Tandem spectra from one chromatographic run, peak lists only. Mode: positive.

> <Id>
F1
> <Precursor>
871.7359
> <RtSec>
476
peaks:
• 813.6862|100%
• 184.0734|15%
• 871.7396|14%
• 813.6216|2%
END

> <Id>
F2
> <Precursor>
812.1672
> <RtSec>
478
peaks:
• 184.0728|100%
• 809.6514|77%
• 810.6531|69%
• 788.6730|56%
• 787.6696|54%
• 812.1612|52%
• 750.5764|14%
• 776.5859|13%
• 777.6008|13%
• 752.5809|11%
• 751.5807|9%
• 652.6046|9%
• 626.5779|6%
• 627.5861|6%
• 793.6676|6%
• 653.6025|5%
• 185.0762|4%
• 794.6672|4%
• 753.5932|3%
• 782.6212|3%
• 628.5842|3%
• 631.6270|3%
• 632.6208|2%
• 751.5451|2%
• 124.9994|2%
END

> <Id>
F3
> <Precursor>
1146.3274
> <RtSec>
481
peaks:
• 1146.3240|100%
• 355.0687|14%
• 371.0985|12%
• 429.0868|11%
• 1111.2885|10%
• 445.1200|10%
• 835.6606|9%
• 503.1095|5%
• 836.6662|4%
• 341.0187|4%
• 281.0519|3%
• 577.1290|2%
• 519.1344|2%
• 836.1708|2%
• 221.0837|1%
• 849.0918|1%
• 741.1876|1%
• 813.7010|1%
• 848.0865|1%
• 297.0786|1%
• 415.0361|1%
• 223.0599|1%
• 849.1329|1%
• 207.0346|1%
• 267.0044|1%
• 295.0992|1%
• 776.6052|1%
• 889.2216|1%
• 809.6520|1%
• 836.0967|1%
• 369.1229|1%
• 593.1512|1%
• 861.6595|1%
• 653.6215|1%
END

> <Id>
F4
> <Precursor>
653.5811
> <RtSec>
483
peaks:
• 59.0627|100%
• 618.5516|90%
• 355.2837|61%
• 312.3005|47%
• 576.5122|45%
• 635.6052|44%
• 298.2862|41%
• 356.2816|38%
• 380.2891|34%
• 297.2797|33%
• 311.2925|22%
• 379.2919|20%
• 338.2875|18%
• 379.2745|15%
• 618.3764|12%
• 548.4650|10%
• 380.2714|10%
• 636.3791|9%
• 337.2684|9%
• 246.2257|8%
• 263.2428|6%
• 618.5855|5%
• 408.3103|5%
• 548.4834|5%
• 151.1492|4%
• 326.3192|4%
END

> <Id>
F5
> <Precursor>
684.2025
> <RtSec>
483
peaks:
• 684.2017|100%
• 429.0852|25%
• 341.0169|19%
• 355.0692|11%
• 221.0858|5%
• 400.9857|3%
• 281.0476|3%
• 295.1013|3%
• 489.0510|2%
• 207.0323|2%
• 147.0627|2%
• 266.9919|1%
• 73.0529|1%
• 475.0009|1%
• 266.9988|1%
• 324.9986|1%
END

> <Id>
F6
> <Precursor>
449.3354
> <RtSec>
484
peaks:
• 449.3387|100%
• 59.0628|66%
• 419.3408|26%
• 428.8127|2%
• 84.0842|2%
• 95.0861|1%
END

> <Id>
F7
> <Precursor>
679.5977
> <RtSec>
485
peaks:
• 679.5881|100%
• 59.0631|21%
• 380.2945|4%
• 602.5206|2%
• 382.3031|2%
• 379.2858|2%
• 436.3439|1%
• 602.5609|1%
• 384.3170|1%
• 518.4266|1%
• 643.5204|1%
• 662.5364|1%
• 490.3911|1%
• 578.5795|1%
• 311.2213|1%
• 381.2888|1%
• 677.4369|1%
• 662.5570|1%
• 661.5630|1%
END

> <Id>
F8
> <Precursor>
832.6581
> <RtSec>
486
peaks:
• 832.6590|100%
• 774.6354|12%
• 184.0725|5%
• 649.5167|4%
• 773.5062|4%
• 670.6592|4%
• 803.1205|4%
• 630.6089|2%
• 612.6080|2%
• 797.6672|2%
• 828.7084|2%
• 813.6893|1%
• 652.6399|1%
• 797.6371|1%
• 814.6935|1%
• 669.6533|1%
• 827.7004|1%
• 792.5717|1%
• 597.4928|1%
• 652.6600|1%
• 517.8525|1%
• 815.7023|1%
• 185.0789|1%
• 359.2577|1%
• 772.5104|1%
• 691.6035|1%
• 776.5914|1%
• 627.5310|1%
• 776.5287|1%
• 668.6481|1%
END

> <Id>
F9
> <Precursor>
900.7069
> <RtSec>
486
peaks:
• 813.6802|100%
• 184.0728|87%
• 865.6940|5%
END

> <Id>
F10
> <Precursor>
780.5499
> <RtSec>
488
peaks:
• 780.5474|100%
• 721.4746|11%
• 264.2684|8%
• 600.6083|5%
• 184.0733|4%
• 597.4742|3%
• 745.6383|2%
• 597.4944|2%
• 250.2592|2%
• 720.5328|1%
• 146.9800|1%
• 575.5081|1%
• 618.6193|1%
• 481.3978|1%
• 361.2749|1%
• 339.2886|1%
• 602.6360|1%
• 252.2670|1%
• 727.6306|1%
• 573.4985|1%
• 444.3356|1%
• 588.6194|1%
• 481.3570|1%
• 467.4128|1%
END

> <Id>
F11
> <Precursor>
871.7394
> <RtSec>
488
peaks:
• 813.6820|100%
• 871.7342|16%
• 184.0728|16%
• 811.6497|4%
• 812.5774|3%
• 813.6039|2%
• 784.5861|2%
END

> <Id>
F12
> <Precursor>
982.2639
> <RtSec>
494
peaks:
• 982.2563|100%
• 371.1016|19%
• 355.0706|17%
• 445.1201|13%
• 429.0876|12%
• 281.0508|6%
• 341.0202|5%
• 297.0860|3%
• 266.9998|2%
• 922.6447|2%
• 824.6733|2%
• 922.6140|2%
• 503.1151|2%
• 415.0378|2%
• 964.7755|2%
• 519.1523|2%
• 223.0682|1%
• 299.0593|1%
• 503.0935|1%
• 282.2785|1%
• 373.0824|1%
• 900.6702|1%
• 207.0323|1%
• 369.9221|1%
• 584.5078|1%
• 221.0785|1%
• 851.6816|1%
• 836.6850|1%
• 824.6401|1%
• 823.6474|1%
• 787.5989|1%
• 519.1290|1%
END

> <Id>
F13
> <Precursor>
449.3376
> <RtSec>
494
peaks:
• 449.3410|100%
• 59.0629|73%
• 420.3198|7%
• 419.8095|6%
• 419.3089|5%
• 428.8069|4%
• 428.8192|1%
• 264.2754|1%
END

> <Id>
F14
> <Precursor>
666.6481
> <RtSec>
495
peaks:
• 666.6387|100%
• 631.5637|22%
• 311.2944|12%
• 648.6288|7%
• 369.3378|4%
• 337.2742|3%
• 59.0636|3%
• 649.5700|1%
• 630.6147|1%
• 300.2904|1%
• 264.2713|1%
• 447.3937|1%
• 590.5823|1%
• 282.2805|1%
• 369.3202|1%
• 430.3629|1%
• 448.3824|1%
• 341.2990|1%
• 343.3066|1%
END

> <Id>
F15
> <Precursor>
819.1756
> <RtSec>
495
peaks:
• 802.6859|100%
• 813.6866|95%
• 814.6852|93%
• 819.1686|92%
• 801.6794|90%
• 184.0734|67%
• 764.6018|26%
• 776.5881|25%
• 777.6013|17%
• 652.6034|13%
• 765.5988|13%
• 640.6003|12%
• 761.5778|11%
• 760.5791|9%
• 185.0753|6%
• 641.5999|6%
• 810.6228|5%
• 636.6150|5%
• 653.6226|4%
• 809.6552|4%
• 765.5623|4%
• 641.5767|3%
• 653.5892|3%
• 761.6002|3%
• 777.5636|3%
• 812.6808|3%
• 760.6163|3%
• 788.6145|2%
• 783.6859|2%
• 789.6434|2%
• 815.6623|2%
• 811.6202|2%
• 764.5616|2%
• 124.9982|1%
END

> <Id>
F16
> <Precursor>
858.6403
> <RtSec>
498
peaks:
• 858.6486|100%
• 800.6566|14%
• 823.6786|11%
• 184.0737|4%
• 385.2746|4%
• 474.3670|3%
• 799.5247|2%
• 717.6151|2%
• 763.5060|2%
• 675.5217|1%
• 775.5385|1%
• 597.4796|1%
• 545.4453|1%
• 793.5366|1%
• 795.6700|1%
• 813.7136|1%
• 799.6684|1%
• 835.6869|1%
• 801.6675|1%
• 759.5792|1%
• 185.0758|1%
• 824.6514|1%
• 764.6066|1%
END

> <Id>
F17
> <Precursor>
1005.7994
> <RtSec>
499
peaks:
• 988.7722|100%
• 282.2793|41%
• 609.5269|28%
• 308.2963|21%
• 583.5095|14%
• 280.2634|8%
• 970.7620|5%
• 722.5098|4%
• 391.2832|4%
• 611.5406|4%
• 310.3083|4%
• 720.5112|4%
• 748.5315|3%
• 911.6187|3%
• 823.6625|2%
• 330.2760|2%
• 615.5683|2%
• 722.5370|2%
• 918.7167|2%
• 824.6946|2%
• 614.5839|1%
• 341.3104|1%
• 581.4867|1%
• 834.6733|1%
• 823.6290|1%
• 720.4816|1%
• 646.6489|1%
• 530.5434|1%
• 748.5715|1%
END

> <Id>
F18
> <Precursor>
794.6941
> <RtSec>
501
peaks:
• 794.6844|100%
• 264.2681|11%
• 614.6224|6%
• 184.0725|3%
• 632.6342|2%
• 616.6397|2%
• 602.6210|1%
• 252.2675|1%
• 282.2802|1%
• 759.6488|1%
• 735.5308|1%
• 368.3840|1%
END

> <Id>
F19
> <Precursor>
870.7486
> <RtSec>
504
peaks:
• 870.7460|100%
• 794.6866|10%
• 812.6147|6%
• 810.6541|5%
• 632.6322|5%
• 812.6926|4%
• 184.0723|3%
• 783.5729|3%
• 59.0636|2%
• 811.5596|2%
• 835.6758|2%
• 852.7256|2%
• 264.2685|1%
• 614.6219|1%
• 650.6411|1%
• 751.5792|1%
END

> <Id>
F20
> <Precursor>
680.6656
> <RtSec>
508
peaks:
• 680.6639|100%
• 383.3141|22%
• 407.3168|18%
• 575.5032|17%
• 663.4525|15%
• 59.0635|11%
• 381.3015|10%
• 547.4723|6%
• 607.3935|5%
• 369.3521|5%
• 435.3473|5%
• 551.3283|4%
• 603.5338|3%
• 495.2674|2%
• 463.3786|2%
• 604.6039|2%
• 409.3300|2%
• 519.4407|2%
• 263.2393|2%
• 663.5640|2%
• 264.2669|2%
• 437.3582|1%
• 622.6192|1%
• 491.4105|1%
• 295.2288|1%
• 663.5374|1%
• 439.1933|1%
• 379.2963|1%
• 663.5922|1%
• 662.6514|1%
• 337.2722|1%
• 411.3391|1%
• 379.2812|1%
• 645.5903|1%
• 645.5422|1%
• 109.1047|1%
END

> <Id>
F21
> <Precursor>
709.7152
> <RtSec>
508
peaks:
• 709.7173|100%
• 604.6086|24%
• 88.1124|22%
• 622.6193|9%
• 264.2670|4%
• 59.0635|2%
• 649.6130|2%
• 632.6326|1%
• 236.2361|1%
• 224.2364|1%
• 622.5750|1%
• 594.5309|1%
END

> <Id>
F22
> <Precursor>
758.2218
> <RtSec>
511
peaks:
• 758.2198|100%
• 281.0508|14%
• 503.1061|11%
• 184.0729|8%
• 429.0902|7%
• 341.0183|6%
• 415.0370|4%
• 355.0694|4%
• 221.0852|3%
• 326.9637|1%
• 147.0646|1%
• 207.0323|1%
• 295.1025|1%
• 400.9869|1%
• 267.0023|1%
• 741.1891|1%
• 369.1143|1%
END

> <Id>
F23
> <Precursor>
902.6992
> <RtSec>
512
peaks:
• 902.6976|100%
• 815.6964|14%
• 184.0729|11%
• 575.5035|1%
• 867.7093|1%
END

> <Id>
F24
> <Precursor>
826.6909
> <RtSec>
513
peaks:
• 815.7001|100%
• 184.0732|37%
• 778.6037|31%
• 808.7027|26%
• 646.6520|13%
• 654.6165|12%
• 816.7009|5%
• 264.2686|5%
• 628.6441|3%
• 767.6003|2%
• 664.6541|2%
• 278.2845|1%
• 797.6954|1%
• 824.0305|1%
• 814.6815|1%
END

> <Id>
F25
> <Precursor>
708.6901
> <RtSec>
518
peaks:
• 708.6986|100%
• 59.0625|11%
• 549.4855|7%
• 673.5610|6%
• 593.5396|5%
• 387.3598|4%
• 691.4836|4%
• 411.3450|4%
• 631.5527|4%
• 690.6509|3%
• 385.3421|3%
• 386.3513|3%
• 413.3494|3%
• 691.5615|2%
• 691.5945|2%
• 631.6360|2%
• 412.3397|2%
• 263.2488|2%
• 630.6220|2%
• 184.0694|2%
• 334.2754|2%
• 463.3745|2%
• 650.6310|2%
• 88.1141|2%
• 410.3359|2%
• 673.6055|1%
• 663.6652|1%
• 632.6296|1%
• 632.6545|1%
• 548.4654|1%
• 691.6258|1%
• 673.5337|1%
• 165.0955|1%
• 574.4849|1%
• 255.2136|1%
• 435.3505|1%
END

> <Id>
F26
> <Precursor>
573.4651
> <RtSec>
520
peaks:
• 573.4621|100%
• 191.0694|35%
• 59.0644|9%
• 59.0717|4%
• 59.0583|3%
END

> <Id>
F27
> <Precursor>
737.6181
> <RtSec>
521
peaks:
• 737.6112|100%
• 620.6210|12%
• 59.0629|4%
• 702.5761|4%
• 638.6379|4%
• 618.6205|3%
• 102.1286|3%
• 636.6358|2%
• 265.2761|2%
• 579.5369|2%
• 264.2641|1%
• 650.6364|1%
• 101.1094|1%
• 637.6458|1%
• 432.2851|1%
• 619.6208|1%
• 720.5671|1%
• 619.6396|1%
• 602.6099|1%
• 619.5956|1%
• 457.3228|1%
• 418.3411|1%
• 370.3593|1%
END

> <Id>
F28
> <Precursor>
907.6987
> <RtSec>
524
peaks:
• 907.7004|100%
• 872.7401|16%
• 616.5015|14%
• 748.6171|10%
• 578.5242|9%
• 590.4821|8%
• 615.5003|6%
• 577.5200|4%
• 589.4835|4%
• 491.3677|3%
• 492.3822|3%
• 854.7254|2%
• 878.6924|2%
• 277.2176|2%
• 747.6078|2%
• 789.6873|1%
• 758.6351|1%
• 889.7787|1%
• 651.4503|1%
• 184.0714|1%
• 608.4809|1%
• 587.5003|1%
• 904.8047|1%
• 890.6799|1%
• 890.7128|1%
• 313.2814|1%
• 844.7525|1%
• 837.6908|1%
• 278.2176|1%
END

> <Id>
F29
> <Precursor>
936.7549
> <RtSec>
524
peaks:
• 901.7269|100%
• 878.7006|49%
• 599.4996|21%
• 597.4873|9%
• 621.4835|8%
• 623.5028|4%
• 573.4822|4%
• 851.7018|3%
• 905.6301|3%
• 851.6724|3%
• 184.0735|3%
• 600.5027|3%
• 601.5209|3%
• 918.7559|2%
• 883.7213|2%
• 619.4733|2%
• 817.6549|2%
• 337.2682|2%
• 645.4908|2%
• 575.4871|2%
• 601.5020|2%
• 341.2351|2%
• 883.7591|2%
• 311.2409|2%
• 547.4503|2%
• 287.2398|1%
• 792.6282|1%
• 595.4605|1%
END

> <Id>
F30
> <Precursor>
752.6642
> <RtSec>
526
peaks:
• 752.6617|100%
• 88.1131|13%
• 74.0975|4%
• 521.4512|4%
• 549.4850|3%
• 493.4195|2%
• 361.2746|2%
• 521.4717|2%
• 392.3003|1%
• 88.0795|1%
• 717.5693|1%
• 611.5358|1%
• 577.5249|1%
END

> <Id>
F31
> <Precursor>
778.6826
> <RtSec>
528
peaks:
• 778.6796|100%
• 743.6198|30%
• 88.1133|13%
• 221.0466|6%
• 725.6038|5%
• 473.3237|5%
• 547.4695|5%
• 761.6375|4%
• 731.5790|2%
• 760.6403|2%
• 719.4681|2%
• 461.2836|2%
• 491.3451|2%
• 473.3464|2%
• 519.4338|1%
• 489.3183|1%
• 193.0138|1%
• 731.6092|1%
• 579.5117|1%
• 519.4615|1%
• 184.0709|1%
• 237.0447|1%
END

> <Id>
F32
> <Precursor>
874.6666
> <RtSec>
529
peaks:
• 874.6669|100%
• 815.5924|11%
• 839.7078|10%
• 787.6051|4%
• 816.6946|2%
• 597.4878|2%
• 691.5974|2%
• 821.6924|2%
• 669.6133|1%
• 184.0740|1%
• 787.6543|1%
• 857.6724|1%
• 431.3912|1%
• 561.4918|1%
• 786.5901|1%
• 585.4735|1%
• 559.4719|1%
• 427.2982|1%
END

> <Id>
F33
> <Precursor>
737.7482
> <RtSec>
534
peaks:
• 737.7507|100%
• 88.1134|40%
• 632.6350|34%
• 650.6449|14%
• 264.2680|6%
• 614.6169|3%
• 282.2811|1%
• 602.6194|1%
END

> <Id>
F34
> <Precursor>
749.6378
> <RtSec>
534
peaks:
• 632.6348|100%
• 650.6438|34%
• 264.2685|21%
• 614.6207|7%
• 282.2786|3%
• 433.3551|3%
• 432.3547|2%
• 602.6229|2%
• 252.2711|2%
END

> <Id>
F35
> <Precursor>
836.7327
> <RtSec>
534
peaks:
• 801.6983|100%
• 836.7308|63%
• 523.4714|37%
• 545.4562|24%
• 573.4917|24%
• 783.6876|13%
• 777.6085|10%
• 777.5773|10%
• 184.0742|10%
• 261.2229|9%
• 776.6110|7%
• 672.6285|5%
• 361.2763|5%
• 563.4503|5%
• 759.5901|5%
• 653.6182|4%
• 591.4866|4%
• 357.0728|4%
• 549.4879|3%
• 476.3828|3%
• 537.4598|3%
• 711.5726|3%
• 653.5991|3%
• 601.5225|3%
• 759.5712|3%
• 517.4266|3%
• 695.6266|3%
• 819.6880|3%
• 619.5346|2%
• 317.2437|2%
• 521.4588|2%
• 285.2459|2%
• 243.2158|2%
• 776.5770|2%
• 741.5754|2%
• 699.5604|2%
END

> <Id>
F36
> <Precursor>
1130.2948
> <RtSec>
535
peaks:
• 1130.2939|100%
• 371.1007|15%
• 445.1216|11%
• 355.0679|10%
• 429.0896|7%
• 341.0153|3%
• 281.0513|2%
• 519.1410|2%
• 503.1082|2%
• 266.9977|1%
• 297.0809|1%
• 223.0640|1%
END

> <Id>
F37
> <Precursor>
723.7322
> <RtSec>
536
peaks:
• 723.7335|100%
• 632.6312|54%
• 650.6503|23%
• 74.0990|11%
• 264.2682|8%
• 370.3553|6%
• 369.3547|5%
• 614.6339|4%
• 282.2809|3%
• 88.1135|2%
• 252.2670|2%
• 59.0621|1%
• 614.6087|1%
• 355.1862|1%
• 706.4848|1%
• 706.6049|1%
• 663.4567|1%
• 664.4750|1%
• 608.6028|1%
• 320.2191|1%
• 338.2412|1%
• 721.2816|1%
• 706.5628|1%
• 663.5676|1%
• 371.3554|1%
• 636.6436|1%
• 636.6782|1%
• 633.0802|1%
• 618.6248|1%
• 89.1162|1%
• 319.2223|1%
• 316.3213|1%
• 314.1412|1%
END

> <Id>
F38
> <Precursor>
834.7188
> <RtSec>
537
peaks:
• 834.7120|100%
• 535.4382|17%
• 537.4489|16%
• 589.4866|15%
• 561.4528|15%
• 817.6957|14%
• 549.4861|12%
• 184.0725|11%
• 547.4730|11%
• 563.4673|10%
• 515.4097|9%
• 799.6901|8%
• 521.4572|7%
• 775.5211|7%
• 575.4998|7%
• 617.5131|6%
• 577.5199|6%
• 523.4716|4%
• 356.0708|4%
• 651.5352|3%
• 355.0662|3%
• 591.4950|3%
• 683.5933|3%
• 357.0643|2%
• 651.5983|2%
• 513.3932|2%
• 817.6335|2%
• 569.4532|2%
• 281.0526|2%
• 589.4241|2%
• 775.5910|2%
• 519.4373|2%
• 761.5826|2%
• 489.3961|1%
• 282.0513|1%
• 285.2455|1%
END

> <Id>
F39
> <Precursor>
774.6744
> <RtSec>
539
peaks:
• 184.0736|100%
• 88.1139|73%
• 575.5053|19%
• 549.4883|11%
• 369.3580|8%
• 575.5438|6%
• 739.6582|6%
• 722.5007|6%
• 633.6137|5%
• 607.5621|5%
• 185.0785|5%
• 739.6985|4%
• 223.0882|4%
END

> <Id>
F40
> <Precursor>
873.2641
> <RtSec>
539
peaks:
• 873.2616|100%
• 786.5995|81%
• 184.0735|15%
• 856.7430|8%
• 59.0640|7%
• 815.7220|6%
• 856.7068|4%
• 815.6864|4%
• 758.5607|4%
• 613.4768|4%
• 855.7534|3%
• 599.5005|2%
• 552.5332|2%
• 838.7004|1%
• 808.5811|1%
END

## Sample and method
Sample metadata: run type: pooled QC; method: positive mode
Project: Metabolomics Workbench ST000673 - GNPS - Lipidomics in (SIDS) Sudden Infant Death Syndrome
